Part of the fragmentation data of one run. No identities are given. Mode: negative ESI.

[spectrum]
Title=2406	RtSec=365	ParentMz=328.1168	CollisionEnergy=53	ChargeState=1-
m/z|Intensität
91.975|100
96.110|64
100.084|69
151.826|68
292.139|77

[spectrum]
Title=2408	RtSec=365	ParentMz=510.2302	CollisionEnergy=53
m/z|Intensität
54.040|41
55.991|45
69.977|61
79.958|100
101.073|61
106.037|63
439.931|59
500.137|69
508.445|56

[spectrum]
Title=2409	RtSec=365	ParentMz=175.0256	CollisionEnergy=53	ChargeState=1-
m/z|Intensität
56.099|41
64.349|39
88.753|45
91.975|100
98.158|45
119.565|42

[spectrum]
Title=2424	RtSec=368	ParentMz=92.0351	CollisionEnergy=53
m/z|Intensität
50.465|15
50.653|15
60.348|13
64.582|16
66.305|16
92.035|100

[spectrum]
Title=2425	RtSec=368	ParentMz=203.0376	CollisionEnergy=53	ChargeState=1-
m/z|Intensität
68.071|18
91.974|28
115.022|98
203.038|100

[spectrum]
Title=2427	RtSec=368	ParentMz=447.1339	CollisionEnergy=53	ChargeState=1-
m/z|Intensität
53.865|3
61.617|4
76.136|5
78.959|100
149.002|14
220.547|6
447.135|40

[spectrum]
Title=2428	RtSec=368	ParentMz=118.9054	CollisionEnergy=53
m/z|Intensität
72.993|100
73.030|18
75.009|54

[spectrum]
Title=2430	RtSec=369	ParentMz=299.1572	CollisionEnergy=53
m/z|Intensität
51.506|48
64.598|38
84.059|47
91.973|100
142.631|53
162.523|49
179.115|50

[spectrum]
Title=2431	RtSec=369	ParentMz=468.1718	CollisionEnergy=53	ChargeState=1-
m/z|Intensität
51.300|65
51.829|66
54.168|74
66.476|61
75.044|77
91.975|100
142.611|82
210.414|81
233.608|74
244.110|74
246.663|87
311.583|78

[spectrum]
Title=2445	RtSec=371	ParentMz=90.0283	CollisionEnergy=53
m/z|Intensität
61.045|5
63.095|3
70.993|4
71.019|3
82.073|4
90.029|100

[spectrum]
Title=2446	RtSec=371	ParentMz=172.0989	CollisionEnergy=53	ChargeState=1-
m/z|Intensität
53.991|20
57.113|20
64.125|23
96.804|21
110.099|100
115.078|49

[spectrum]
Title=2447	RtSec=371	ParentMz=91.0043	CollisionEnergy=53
m/z|Intensität
54.708|95
62.495|100

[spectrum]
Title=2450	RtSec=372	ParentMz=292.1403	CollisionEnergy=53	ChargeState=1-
m/z|Intensität
59.014|73
75.972|57
82.111|59
96.961|84
111.102|80
111.877|57
172.099|70
173.102|100

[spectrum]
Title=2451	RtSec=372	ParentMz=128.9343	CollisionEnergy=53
m/z|Intensität
51.779|47
57.627|61
62.336|62
75.326|58
84.944|84
85.030|100

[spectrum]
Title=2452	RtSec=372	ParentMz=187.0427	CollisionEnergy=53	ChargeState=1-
m/z|Intensität
66.010|13
115.022|100
184.905|16
187.043|65

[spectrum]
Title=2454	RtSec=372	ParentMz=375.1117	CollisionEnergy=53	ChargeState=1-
m/z|Intensität
79.958|100
80.966|86
91.971|43
91.976|66
134.052|48
249.163|50
346.035|57
375.113|76

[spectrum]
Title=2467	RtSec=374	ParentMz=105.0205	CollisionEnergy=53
m/z|Intensität
57.017|1
59.014|17
72.993|37
75.009|28
105.021|100

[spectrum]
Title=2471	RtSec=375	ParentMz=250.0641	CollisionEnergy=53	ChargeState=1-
m/z|Intensität
53.912|68
79.037|100
111.956|91
151.008|98
185.890|96
229.770|94

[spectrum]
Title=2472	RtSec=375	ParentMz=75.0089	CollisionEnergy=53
m/z|Intensität
61.151|16
68.961|19
75.009|100

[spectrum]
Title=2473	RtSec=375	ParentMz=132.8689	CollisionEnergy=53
m/z|Intensität
71.014|55
72.993|29
91.973|31
115.005|72
132.869|100

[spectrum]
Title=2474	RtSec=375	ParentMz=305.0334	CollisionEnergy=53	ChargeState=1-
m/z|Intensität
50.026|27
66.097|25
69.896|35
95.051|41
101.026|70
123.047|100
163.078|35
268.188|40
305.034|68

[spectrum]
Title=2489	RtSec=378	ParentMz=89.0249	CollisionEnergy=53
m/z|Intensität
71.014|3
87.009|2
89.025|100

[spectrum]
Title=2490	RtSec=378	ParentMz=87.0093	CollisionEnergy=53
m/z|Intensität
56.545|14
62.295|14
62.442|16
69.552|14
87.009|100

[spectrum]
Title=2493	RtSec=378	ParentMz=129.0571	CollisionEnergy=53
m/z|Intensität
66.000|43
91.974|100
109.854|55

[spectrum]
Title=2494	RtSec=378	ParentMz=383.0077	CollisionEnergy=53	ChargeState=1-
m/z|Intensität
57.034|61
125.026|100
168.879|43
174.018|44
204.087|49
383.007|98

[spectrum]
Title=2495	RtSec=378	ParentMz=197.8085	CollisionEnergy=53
m/z|Intensität
53.715|46
67.094|58
67.877|61
71.840|58
116.630|57
160.843|78
162.840|100
190.448|56

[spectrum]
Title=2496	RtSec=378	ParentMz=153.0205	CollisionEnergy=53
m/z|Intensität
77.872|14
108.023|31
108.055|14
109.031|100
153.020|29

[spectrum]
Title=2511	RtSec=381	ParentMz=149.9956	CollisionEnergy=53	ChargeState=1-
m/z|Intensität
56.555|37
61.834|27
71.959|34
83.139|29
86.126|30
97.261|32
106.006|56
149.996|100

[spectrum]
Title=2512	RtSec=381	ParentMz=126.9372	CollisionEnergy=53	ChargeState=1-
m/z|Intensität
82.947|100
92.009|35
94.855|31

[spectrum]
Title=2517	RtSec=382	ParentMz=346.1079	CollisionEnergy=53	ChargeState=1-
m/z|Intensität
55.659|33
63.628|40
71.504|36
73.472|45
83.324|41
91.353|44
120.194|43
122.600|42
141.702|49
178.453|40
260.508|46
291.641|49
294.577|49
346.106|100

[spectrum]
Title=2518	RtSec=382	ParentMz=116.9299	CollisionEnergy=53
m/z|Intensität
73.030|16
98.120|12
99.927|100
116.930|59

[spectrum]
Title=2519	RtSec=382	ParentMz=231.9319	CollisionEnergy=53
m/z|Intensität
72.054|77
74.984|74
91.878|76
122.070|83
131.905|100
227.121|87

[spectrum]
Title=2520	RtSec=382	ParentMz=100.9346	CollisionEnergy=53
m/z|Intensität
58.771|87
66.292|98
72.001|92
100.935|100

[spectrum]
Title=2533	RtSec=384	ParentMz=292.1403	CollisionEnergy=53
m/z|Intensität
59.014|63
102.070|29
110.099|53
153.151|39
172.099|100
177.104|35
239.926|35

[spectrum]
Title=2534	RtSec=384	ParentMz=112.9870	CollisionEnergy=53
m/z|Intensität
52.138|7
58.686|7
58.848|7
68.996|100
69.034|9
70.558|8
91.976|23

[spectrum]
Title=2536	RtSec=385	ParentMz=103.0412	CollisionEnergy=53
m/z|Intensität
54.863|28
57.034|78
59.014|79
63.112|30
92.594|32
94.367|34
97.700|40
103.041|100

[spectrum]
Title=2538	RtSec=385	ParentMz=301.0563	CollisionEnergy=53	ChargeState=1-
m/z|Intensität
71.014|63
91.976|92
94.977|69
108.988|73
163.095|93
207.809|80
252.084|78
301.056|100

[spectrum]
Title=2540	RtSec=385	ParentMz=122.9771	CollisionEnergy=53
m/z|Intensität
79.958|100
91.973|20
91.978|17
94.982|18
122.977|20

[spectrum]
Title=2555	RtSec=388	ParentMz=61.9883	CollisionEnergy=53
m/z|Intensität
61.988|100

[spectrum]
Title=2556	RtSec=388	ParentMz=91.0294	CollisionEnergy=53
m/z|Intensität
54.392|23
59.677|20
76.686|23
79.028|22
91.029|100

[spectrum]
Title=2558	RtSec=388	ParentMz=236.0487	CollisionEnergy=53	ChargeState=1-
m/z|Intensität
58.240|76
77.313|74
102.628|86
114.341|88
142.641|100
187.353|99
225.860|97

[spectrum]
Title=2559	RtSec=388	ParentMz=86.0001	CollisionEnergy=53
m/z|Intensität
54.248|19
56.947|20
63.083|19
86.000|100

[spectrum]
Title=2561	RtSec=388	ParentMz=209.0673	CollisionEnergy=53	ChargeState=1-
m/z|Intensität
91.973|100
91.978|48
148.925|43

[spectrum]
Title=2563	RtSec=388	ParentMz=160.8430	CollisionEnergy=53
m/z|Intensität
73.002|53
77.032|50
91.977|77
160.843|100

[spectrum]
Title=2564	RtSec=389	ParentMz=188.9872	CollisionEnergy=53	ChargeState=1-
m/z|Intensität
50.655|31
51.448|34
52.293|29
53.613|31
53.788|36
58.226|34
65.479|35
79.218|43
80.805|33
83.285|40
91.975|58
108.023|100
109.031|91
159.287|41

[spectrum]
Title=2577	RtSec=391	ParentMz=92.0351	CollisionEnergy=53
m/z|Intensität
60.584|12
68.927|12
80.684|13
85.545|14
92.035|100

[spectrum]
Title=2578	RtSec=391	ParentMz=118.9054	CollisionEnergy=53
m/z|Intensität
63.938|28
72.993|100
75.009|90
115.052|28

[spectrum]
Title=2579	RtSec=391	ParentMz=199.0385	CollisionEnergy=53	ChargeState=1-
m/z|Intensität
54.654|84
61.128|100
66.259|98
84.924|91

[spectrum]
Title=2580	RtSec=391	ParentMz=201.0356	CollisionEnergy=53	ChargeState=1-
m/z|Intensität
83.798|97
86.651|80
88.175|91
91.422|86
127.436|100
133.855|89
177.209|88

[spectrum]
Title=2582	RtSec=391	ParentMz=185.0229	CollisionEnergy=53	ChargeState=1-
m/z|Intensität
64.220|82
65.711|77
69.938|84
72.424|83
74.555|80
76.563|76
78.998|76
91.977|100
108.531|93

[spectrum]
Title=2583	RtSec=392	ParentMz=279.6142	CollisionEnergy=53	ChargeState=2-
m/z|Intensität
53.479|8
54.432|8
61.794|8
66.667|9
68.839|8
79.958|65
91.973|24
91.978|9
96.961|100
108.586|9
116.959|9
135.604|8
167.458|9
223.288|11
225.703|11
279.614|19
349.339|9
536.469|11

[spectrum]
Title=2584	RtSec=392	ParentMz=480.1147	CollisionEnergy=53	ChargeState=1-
m/z|Intensität
61.988|100
65.894|13
119.052|19
417.121|39
428.514|18

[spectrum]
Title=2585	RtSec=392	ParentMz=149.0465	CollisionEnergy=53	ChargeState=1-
m/z|Intensität
57.976|47
59.014|100
60.017|89
60.969|44
91.972|47
91.977|63
102.029|63
106.006|87
120.006|48
120.016|50
133.071|51

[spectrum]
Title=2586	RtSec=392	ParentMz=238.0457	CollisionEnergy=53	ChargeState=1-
m/z|Intensität
59.281|80
70.240|78
114.312|100
204.416|84

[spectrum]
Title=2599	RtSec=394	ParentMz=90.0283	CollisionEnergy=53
m/z|Intensität
52.457|4
57.567|4
65.816|4
71.816|4
72.017|8
90.029|100

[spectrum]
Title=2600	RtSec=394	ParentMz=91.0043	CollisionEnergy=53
m/z|Intensität
55.845|74
58.206|70
59.507|72
61.149|92
63.431|100
65.203|77
67.322|83
68.334|82
83.789|84

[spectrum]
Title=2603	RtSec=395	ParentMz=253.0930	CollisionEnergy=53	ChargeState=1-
m/z|Intensität
50.967|79
61.623|84
83.405|100
87.299|83
94.487|81
100.731|82
107.195|98
109.423|88
134.142|94
180.391|99
223.892|92

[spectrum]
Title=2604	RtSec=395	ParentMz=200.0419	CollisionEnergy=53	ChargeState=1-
m/z|Intensität
91.974|100
123.123|42
127.172|45
197.959|46

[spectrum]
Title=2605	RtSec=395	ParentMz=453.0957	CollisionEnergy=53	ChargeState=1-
m/z|Intensität
62.049|41
69.893|40
85.054|36
90.045|38
119.085|37
417.119|100

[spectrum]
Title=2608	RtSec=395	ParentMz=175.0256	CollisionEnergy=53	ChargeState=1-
m/z|Intensität
52.751|69
52.944|67
59.773|76
81.541|69
110.733|76
114.449|75
121.163|100
121.716|79
154.997|71
169.252|76

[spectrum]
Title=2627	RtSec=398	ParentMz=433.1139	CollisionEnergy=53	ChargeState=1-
m/z|Intensität
56.036|12
59.014|22
71.014|19
80.027|20
85.030|18
87.009|13
91.020|20
99.010|12
108.023|17
109.031|17
113.026|15
119.051|14
207.811|13
257.082|32
388.896|14
433.114|100

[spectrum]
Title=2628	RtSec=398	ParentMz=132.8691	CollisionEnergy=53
m/z|Intensität
71.014|60
72.993|15
115.005|58
132.869|100

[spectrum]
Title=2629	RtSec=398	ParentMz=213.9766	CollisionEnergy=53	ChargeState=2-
m/z|Intensität
52.002|14
67.525|17
75.623|16
79.958|100
87.751|16
105.437|14
117.036|48
122.954|17
129.165|18
134.020|57
173.998|60
178.560|21
208.478|15
225.718|17
268.037|39
367.184|17
375.697|20

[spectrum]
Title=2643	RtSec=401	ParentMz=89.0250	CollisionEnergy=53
m/z|Intensität
71.014|3
87.009|2
89.025|100

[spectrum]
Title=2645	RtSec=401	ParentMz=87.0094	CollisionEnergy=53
m/z|Intensität
50.686|18
56.992|17
59.817|13
73.305|15
87.009|100

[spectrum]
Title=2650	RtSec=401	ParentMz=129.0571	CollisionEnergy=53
m/z|Intensität
77.061|64
84.944|88
85.030|76
91.976|100
110.002|76

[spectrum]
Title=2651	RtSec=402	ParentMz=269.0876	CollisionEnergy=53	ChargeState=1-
m/z|Intensität
51.142|81
53.525|69
55.160|67
55.331|64
67.367|71
87.143|85
105.021|100
111.580|77
119.104|85

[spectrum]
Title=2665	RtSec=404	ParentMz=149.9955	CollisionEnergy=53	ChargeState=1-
m/z|Intensität
62.989|49
72.623|44
77.670|41
82.278|41
149.996|100

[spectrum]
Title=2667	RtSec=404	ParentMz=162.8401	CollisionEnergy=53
m/z|Intensität
59.014|59
71.014|33
85.094|23
101.026|63
145.052|30
162.840|100

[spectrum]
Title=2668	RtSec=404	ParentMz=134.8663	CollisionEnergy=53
m/z|Intensität
80.051|8
89.025|13
134.867|100

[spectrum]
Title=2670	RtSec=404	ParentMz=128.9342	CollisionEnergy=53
m/z|Intensität
56.477|94
56.565|100
57.084|99
66.705|91
84.759|98

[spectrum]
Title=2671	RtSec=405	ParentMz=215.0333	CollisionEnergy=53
m/z|Intensität
57.153|63
61.988|100
71.136|70
71.219|65
79.520|82
117.079|78
206.488|92

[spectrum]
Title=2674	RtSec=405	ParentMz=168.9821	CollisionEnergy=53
m/z|Intensität
89.025|15
96.961|100
142.177|8
168.983|12

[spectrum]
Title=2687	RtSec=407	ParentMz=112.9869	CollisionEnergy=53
m/z|Intensität
51.831|6
53.921|6
65.832|8
67.962|8
68.996|100

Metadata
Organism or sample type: Rattus norvegicus
Instrument: Thermo Q Exactive Orbitrap
Preparation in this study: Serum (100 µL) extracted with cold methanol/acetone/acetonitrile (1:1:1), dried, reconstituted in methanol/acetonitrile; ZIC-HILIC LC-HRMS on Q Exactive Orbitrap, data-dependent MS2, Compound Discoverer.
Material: serum
Treatment: vehicle (saline)
Health: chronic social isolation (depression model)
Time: 3 weeks treatment
This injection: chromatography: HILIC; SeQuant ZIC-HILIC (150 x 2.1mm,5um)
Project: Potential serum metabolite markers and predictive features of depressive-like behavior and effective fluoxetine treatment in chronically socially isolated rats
